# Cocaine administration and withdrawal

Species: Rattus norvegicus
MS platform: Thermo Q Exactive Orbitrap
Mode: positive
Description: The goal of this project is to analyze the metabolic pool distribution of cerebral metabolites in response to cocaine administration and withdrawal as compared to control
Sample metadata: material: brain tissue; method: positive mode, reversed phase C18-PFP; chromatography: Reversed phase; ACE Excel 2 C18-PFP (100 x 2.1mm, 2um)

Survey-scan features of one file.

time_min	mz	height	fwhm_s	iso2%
5.26	289.1	1.4e5	2	-
5.27	334.1	5.5e5	2	7
5.27	339.3	2.0e5	2	-
5.27	301.3	1.5e5	3	-
5.27	272.0	1.5e5	2	-
5.31	87.1	4.9e5	23	-
5.33	290.0	2.1e5	3	-
5.34	206.2	1.4e5	2	-
5.35	550.7	1.5e5	3	21
5.35	102.2	3.3e5	8	-
5.38	244.2	1.2e5	2	-
5.39	450.2	1.9e7	2	4
5.39	433.2	7.0e6	2	5
5.39	455.4	4.6e6	2	5
5.39	492.1	2.2e5	2	-
5.39	533.3	1.2e5	2	-
5.39	236.4	1.7e5	2	-
5.42	636.3	1.2e5	5	26
5.45	634.3	1.4e5	3	-
5.46	502.3	1.3e5	2	-
5.47	394.2	2.0e5	2	-
5.49	522.3	1.5e7	2	6
5.49	505.2	4.0e6	2	6
5.49	527.4	3.6e6	2	6
5.49	564.1	2.1e5	2	24
5.49	281.2	1.8e5	2	-
5.49	280.2	1.5e5	2	-
5.49	272.4	1.3e5	2	-
5.49	605.6	1.3e5	2	-
5.50	370.2	2.1e5	2	-
5.54	346.1	1.8e5	2	-
5.54	634.2	1.4e5	8	-
5.56	396.2	3.9e5	2	-
5.56	401.4	1.7e5	2	11
5.57	594.4	1.2e7	2	7
5.57	480.3	2.0e5	2	15
5.57	636.2	1.4e5	2	-
5.57	308.4	1.2e5	2	-
5.57	317.3	1.2e5	2	-
5.58	599.5	2.6e6	2	7
